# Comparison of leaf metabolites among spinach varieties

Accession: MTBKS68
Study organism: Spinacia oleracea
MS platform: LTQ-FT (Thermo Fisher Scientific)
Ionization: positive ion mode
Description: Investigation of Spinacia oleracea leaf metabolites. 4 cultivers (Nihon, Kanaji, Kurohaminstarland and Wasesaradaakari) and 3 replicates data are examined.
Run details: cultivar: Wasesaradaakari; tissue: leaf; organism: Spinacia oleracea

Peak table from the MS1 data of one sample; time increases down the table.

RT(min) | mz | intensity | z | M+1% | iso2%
23.58 | 423.604 | 3.4e4 | - | - | -
23.58 | 609.299 | 5.9e3 | - | - | -
23.62 | 609.217 | 4.6e4 | 1 | 28 | -
23.62 | 847.158 | 3.8e4 | 1 | 40 | -
23.62 | 423.616 | 3.8e4 | - | - | -
23.62 | 423.608 | 2.4e4 | - | - | -
23.62 | 381.035 | 1.2e4 | - | - | -
23.62 | 423.625 | 9.3e3 | - | - | -
23.65 | 375.155 | 4.5e4 | - | - | -
23.65 | 142.097 | 2.6e4 | - | - | -
23.65 | 612.123 | 2.3e4 | - | - | -
23.65 | 770.265 | 2.3e4 | - | - | -
23.65 | 198.185 | 1.1e4 | - | - | -
23.69 | 693.276 | 4.8e4 | - | - | -
23.69 | 979.948 | 2.9e4 | - | - | -
23.74 | 236.184 | 3.1e4 | - | - | -
23.74 | 224.185 | 1.6e4 | - | - | -
23.77 | 266.232 | 4.6e4 | 1 | 17 | -
23.77 | 788.276 | 3.8e4 | 1 | 46 | -
23.77 | 378.558 | 1.8e4 | - | - | -
23.80 | 527.076 | 4.4e4 | 2 | 50 | -
23.80 | 677.281 | 4.2e4 | - | - | -
23.80 | 250.552 | 1.3e4 | - | - | -
23.80 | 188.019 | 8.2e3 | - | - | -
23.84 | 339.071 | 3.6e4 | - | - | -
23.84 | 688.119 | 1.3e4 | - | - | -
23.84 | 1203.202 | 1.1e4 | - | - | -
23.84 | 1391.204 | 9.4e3 | - | - | -
23.84 | 947.295 | 6.9e3 | - | - | -
23.87 | 1015.143 | 6.9e3 | - | - | -
23.91 | 1353.262 | 1.3e4 | - | - | -
23.96 | 677.134 | 5.1e4 | 1 | 36 | -
23.96 | 1034.172 | 4.7e4 | 2 | 99 | -
23.96 | 1370.287 | 3.3e4 | 1 | 84 | -
23.96 | 356.097 | 2.2e4 | - | - | -
23.96 | 142.097 | 2.2e4 | - | - | -
23.96 | 206.081 | 1.2e4 | - | - | -
24.00 | 266.232 | 4.4e4 | - | - | -
24.00 | 589.191 | 4.1e4 | - | - | -
24.00 | 1053.145 | 2.3e4 | 1 | 61 | -
24.00 | 699.104 | 1.9e4 | 1 | 43 | -
24.00 | 731.054 | 1.6e4 | - | - | -
24.00 | 865.099 | 9.4e3 | 2 | 84 | -
24.00 | 719.103 | 9.4e3 | - | - | -
24.00 | 394.329 | 8.7e3 | - | - | -
24.00 | 1032.255 | 7.9e3 | - | - | -
24.00 | 358.044 | 7.2e3 | - | - | -
24.00 | 715.056 | 6.6e3 | - | - | -
24.04 | 823.172 | 2.4e4 | 1 | 51 | -
24.04 | 517.191 | 1.4e4 | - | - | -
24.04 | 391.284 | 1.0e4 | - | - | -
24.04 | 1069.115 | 1.0e4 | - | - | -
24.04 | 475.043 | 6.7e3 | - | - | -
24.07 | 521.092 | 3.0e4 | - | - | -
24.07 | 224.185 | 1.4e4 | - | - | -
24.07 | 394.335 | 1.2e4 | - | - | -
24.11 | 979.447 | 2.9e4 | 1 | 68 | -
24.11 | 459.071 | 2.2e4 | - | - | -
24.11 | 653.300 | 1.5e4 | 3 | 89 | -
24.11 | 464.050 | 1.2e4 | - | - | -
24.14 | 250.552 | 1.2e4 | - | - | -
24.20 | 247.108 | 1.5e4 | - | - | -
24.20 | 188.019 | 7.1e3 | - | - | -
24.20 | 1103.703 | 5.1e3 | - | - | -
24.23 | 610.211 | 9.1e3 | - | - | -
24.27 | 811.418 | 4.4e4 | - | - | -
24.27 | 614.265 | 3.2e4 | - | - | -
24.30 | 1092.557 | 4.5e4 | - | - | -
24.30 | 509.129 | 4.0e4 | - | - | -
24.30 | 810.399 | 1.2e4 | - | - | -
24.30 | 810.379 | 9.3e3 | - | - | -
24.33 | 811.919 | 1.1e4 | - | - | -
24.36 | 377.041 | 4.3e4 | - | - | -
24.38 | 1062.235 | 3.3e4 | 1 | 63 | -
24.43 | 266.232 | 4.4e4 | - | - | -
24.43 | 249.206 | 2.1e4 | - | - | -
24.46 | 261.558 | 5.1e4 | - | - | -
24.46 | 542.582 | 1.5e4 | - | - | -
24.49 | 142.097 | 2.8e4 | - | - | -
24.49 | 382.029 | 1.4e4 | - | - | -
24.49 | 522.608 | 1.4e4 | - | - | -
24.49 | 262.051 | 1.2e4 | - | - | -
24.51 | 261.556 | 5.1e4 | - | - | -
24.51 | 262.056 | 4.9e4 | - | - | -
24.51 | 803.132 | 3.3e4 | - | - | -
24.51 | 1495.701 | 2.2e4 | - | - | -
24.51 | 174.370 | 1.5e4 | - | - | -
24.54 | 1131.383 | 2.5e4 | - | - | -
24.54 | 1201.400 | 2.2e4 | - | - | -
24.54 | 1071.464 | 1.4e4 | - | - | -
24.54 | 324.207 | 8.2e3 | - | - | -
24.57 | 377.041 | 4.2e4 | 1 | 23 | -
24.59 | 1179.507 | 3.2e4 | - | - | -
24.59 | 468.190 | 2.4e4 | - | - | -
24.59 | 567.134 | 2.4e4 | - | - | -
24.62 | 678.284 | 1.5e4 | - | - | -
24.70 | 540.612 | 4.4e4 | 3 | 79 | -
24.73 | 677.281 | 3.2e4 | - | - | -
24.73 | 469.353 | 1.7e4 | - | - | -
24.76 | 649.233 | 4.1e4 | - | - | -
24.76 | 666.259 | 3.1e4 | - | - | -
24.76 | 376.042 | 1.7e4 | - | - | -
24.76 | 818.286 | 1.1e4 | - | - | -
24.79 | 810.378 | 1.5e4 | 2 | 79 | -
24.79 | 810.399 | 1.5e4 | - | - | -
24.81 | 377.041 | 3.9e4 | - | - | -
24.81 | 380.028 | 6.8e3 | - | - | -
24.84 | 236.184 | 3.1e4 | - | - | -
24.89 | 239.211 | 1.0e4 | - | - | -
24.91 | 266.232 | 4.9e4 | - | - | -
24.91 | 339.644 | 4.5e4 | 2 | 45 | -
24.91 | 142.097 | 2.8e4 | - | - | -
24.91 | 690.785 | 2.8e4 | - | - | -
24.91 | 706.257 | 2.4e4 | - | - | -
24.91 | 1149.560 | 2.2e4 | 2 | 120 | -
24.91 | 609.264 | 1.7e4 | - | - | -
24.91 | 1017.363 | 1.3e4 | - | - | -
24.94 | 339.653 | 4.6e4 | 2 | 25 | -
24.94 | 339.656 | 4.6e4 | 2 | 25 | -
24.94 | 1037.417 | 4.6e4 | - | - | -
24.94 | 696.325 | 4.2e4 | - | - | -
24.94 | 695.293 | 2.6e4 | 1 | 48 | -
24.94 | 811.919 | 1.8e4 | - | - | -
24.94 | 701.280 | 1.5e4 | - | - | -
24.94 | 340.154 | 1.3e4 | - | - | -
24.94 | 226.433 | 1.2e4 | - | - | -
24.96 | 755.335 | 2.7e4 | - | - | -
25.01 | 612.208 | 1.2e4 | - | - | -
25.04 | 236.184 | 2.9e4 | - | - | -
25.07 | 731.297 | 1.1e4 | - | - | -
25.11 | 540.612 | 4.7e4 | - | - | -
25.11 | 1118.722 | 2.6e4 | - | - | -
25.11 | 382.029 | 1.1e4 | - | - | -
25.13 | 693.276 | 2.5e4 | - | - | -
25.16 | 1013.219 | 4.8e4 | - | - | -
25.19 | 1043.230 | 5.0e4 | - | - | -
25.21 | 268.557 | 2.4e4 | - | - | -
25.24 | 556.097 | 4.6e4 | - | - | -
25.24 | 349.579 | 2.0e4 | - | - | -
25.24 | 249.206 | 1.8e4 | - | - | -
25.24 | 198.185 | 1.1e4 | - | - | -
25.24 | 610.210 | 1.1e4 | - | - | -
25.24 | 394.317 | 1.0e4 | - | - | -
25.27 | 1111.188 | 3.5e4 | - | - | -
25.27 | 269.064 | 3.1e4 | - | - | -
25.27 | 1090.267 | 2.6e4 | 1 | 66 | -
25.27 | 179.041 | 2.6e4 | - | - | -
25.27 | 1495.701 | 1.8e4 | - | - | -
25.27 | 394.310 | 1.0e4 | - | - | -
25.30 | 268.566 | 5.0e4 | 2 | 31 | -
25.30 | 536.623 | 2.1e4 | - | - | -
25.30 | 536.610 | 1.2e4 | - | - | -
25.30 | 536.634 | 8.8e3 | - | - | -
25.34 | 142.097 | 2.9e4 | - | - | -
25.34 | 268.569 | 1.3e4 | - | - | -
25.37 | 1145.396 | 4.4e4 | 1 | 75 | 23
25.37 | 556.598 | 2.7e4 | - | - | -
25.37 | 394.319 | 1.0e4 | - | - | -
25.37 | 376.078 | 9.1e3 | - | - | -
25.40 | 376.033 | 2.9e4 | - | - | -
25.40 | 1213.397 | 2.3e4 | - | - | -
25.40 | 1078.473 | 2.1e4 | 2 | 108 | -
25.43 | 659.271 | 2.6e4 | - | - | -
25.46 | 693.276 | 1.8e4 | - | - | -
25.49 | 809.395 | 2.2e4 | - | - | -
25.52 | 811.919 | 2.5e4 | - | - | -
25.52 | 469.353 | 2.0e4 | - | - | -
25.52 | 611.287 | 2.0e4 | - | - | -
25.52 | 331.205 | 1.5e4 | - | - | -
25.52 | 347.076 | 1.0e4 | - | - | -
25.57 | 595.129 | 4.5e4 | - | - | -
25.57 | 266.232 | 3.6e4 | - | - | -
25.57 | 188.019 | 9.5e3 | - | - | -
25.57 | 610.211 | 9.2e3 | - | - | -
25.57 | 609.299 | 7.3e3 | - | - | -
25.60 | 224.185 | 1.3e4 | - | - | -
25.66 | 1119.724 | 1.8e4 | - | - | -
25.69 | 770.265 | 1.1e4 | - | - | -
25.69 | 537.111 | 7.8e3 | - | - | -
25.73 | 377.041 | 4.7e4 | - | - | -
25.73 | 540.946 | 4.1e4 | - | - | -
25.73 | 142.097 | 2.2e4 | - | - | -
25.76 | 912.515 | 1.3e4 | - | - | -
25.76 | 609.262 | 1.1e4 | - | - | -
25.76 | 188.019 | 9.9e3 | - | - | -
25.80 | 695.292 | 1.8e4 | - | - | -
25.80 | 324.207 | 7.6e3 | - | - | -
25.80 | 380.036 | 6.0e3 | - | - | -
25.83 | 626.970 | 4.3e4 | - | - | -
25.83 | 540.600 | 5.0e3 | - | - | -
25.86 | 810.378 | 1.6e4 | - | - | -
25.89 | 1029.762 | 8.8e3 | - | - | -
25.89 | 266.237 | 4.0e3 | - | - | -
25.92 | 249.206 | 1.8e4 | - | - | -
25.92 | 609.264 | 1.5e4 | - | - | -
25.92 | 782.323 | 1.2e4 | - | - | -
25.95 | 519.077 | 2.3e4 | - | - | -
25.95 | 189.018 | 5.6e3 | - | - | -
25.99 | 679.368 | 1.1e4 | - | - | -
25.99 | 239.212 | 6.9e3 | - | - | -
